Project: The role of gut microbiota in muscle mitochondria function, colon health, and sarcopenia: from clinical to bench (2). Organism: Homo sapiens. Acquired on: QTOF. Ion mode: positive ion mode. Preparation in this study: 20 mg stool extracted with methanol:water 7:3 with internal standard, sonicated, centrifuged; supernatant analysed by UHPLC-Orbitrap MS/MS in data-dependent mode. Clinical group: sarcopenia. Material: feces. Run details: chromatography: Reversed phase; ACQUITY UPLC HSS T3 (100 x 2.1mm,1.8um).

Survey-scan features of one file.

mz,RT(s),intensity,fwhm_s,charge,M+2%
162.1,244,3.4e2,3,-,-
509.3,245,1.0e3,3,1,-
291.1,245,9.8e2,3,-,-
176.1,245,8.3e2,3,-,-
349.1,245,7.9e2,3,-,-
223.1,245,6.8e2,5,-,-
118.1,245,4.3e2,2,-,-
94.0,245,4.1e2,7,-,-
134.1,245,3.9e2,4,-,-
91.1,245,3.8e2,5,-,-
309.2,245,3.6e2,4,-,-
487.3,245,3.6e2,3,-,-
77.0,245,3.6e2,2,-,-
319.2,245,2.6e2,9,-,-
361.2,245,6.8e2,7,-,-
253.1,245,5.9e2,4,-,-
97.1,245,3.8e2,7,-,-
342.1,246,7.4e2,4,-,-
237.1,246,5.7e2,24,-,-
297.2,246,5.2e2,4,-,-
193.1,246,5.0e2,3,-,-
369.2,246,8.1e2,3,-,-
99.0,246,6.6e2,14,-,-
391.2,246,4.9e2,2,-,-
323.2,246,3.3e2,3,-,-
265.1,246,3.0e2,2,-,-
241.1,247,5.5e2,14,-,-
155.1,247,3.7e2,22,-,-
246.1,247,3.7e2,2,-,-
586.8,247,3.0e2,2,-,-
167.1,247,7.1e2,8,-,-
109.1,247,6.6e2,4,-,-
815.3,247,4.8e2,3,-,-
285.1,247,4.3e2,2,-,-
584.4,247,4.2e2,3,-,-
395.3,248,4.3e2,2,-,-
423.3,248,4.1e2,3,-,-
267.2,248,3.7e2,3,-,-
359.2,248,1.9e3,5,1,-
828.5,248,7.2e2,2,-,-
212.1,248,4.5e2,3,-,-
464.3,248,3.2e2,2,-,-
303.1,249,1.7e3,3,-,-
649.1,249,1.4e3,4,1,-
223.1,249,6.5e2,11,-,-
353.2,249,6.0e2,3,-,-
325.1,249,5.9e2,3,-,-
383.2,249,4.4e2,3,-,-
431.1,249,3.7e2,3,-,-
608.8,249,3.5e2,2,-,-
127.1,249,3.5e2,23,-,-
491.3,250,8.0e2,3,-,-
455.2,250,6.3e2,3,-,-
255.2,250,5.1e2,13,-,-
609.3,250,1.5e3,3,1,-
398.1,250,6.8e2,2,-,-
81.1,250,5.1e2,2,-,-
166.1,250,4.3e2,2,-,-
395.3,250,4.1e2,4,-,-
492.2,251,6.1e2,2,-,-
606.4,251,3.7e2,3,-,-
358.2,251,3.0e2,2,-,-
401.2,251,1.9e3,3,1,-
141.1,251,1.1e3,3,-,-
237.1,251,6.4e2,22,-,-
227.1,251,5.5e2,12,-,-
239.2,251,5.1e2,11,-,-
369.2,251,4.7e2,2,-,-
123.1,251,4.6e2,27,-,-
312.1,251,3.9e2,2,-,-
269.1,251,2.5e2,2,-,-
355.2,252,6.9e2,6,-,-
872.5,252,5.3e2,2,1,-
279.2,252,5.3e2,50,-,-
122.1,252,4.7e2,4,-,-
281.2,252,4.7e2,9,-,-
263.1,252,3.2e2,4,-,-
162.1,252,1.4e3,5,-,-
238.1,252,7.4e2,3,-,-
111.1,252,6.0e2,3,-,-
110.1,252,5.3e2,4,-,-
445.3,252,5.2e2,2,-,-
95.1,252,5.0e2,38,-,-
487.3,252,4.2e2,2,-,-
195.1,252,3.6e2,3,-,-
160.0,252,3.4e2,4,-,-
108.0,252,3.1e2,10,-,-
628.4,253,4.6e2,3,-,-
630.9,253,4.2e2,3,-,-
292.2,253,4.7e2,3,-,-
628.9,253,2.9e2,2,-,-
339.2,254,7.3e2,3,-,-
238.2,254,6.3e2,3,-,-
234.1,254,4.2e2,2,-,-
155.1,254,2.9e2,3,-,-
213.1,254,2.7e2,8,-,-
211.1,255,8.6e2,2,-,-
299.1,255,8.0e2,6,-,-
293.2,255,2.8e2,2,-,-
310.1,255,1.1e3,2,-,-
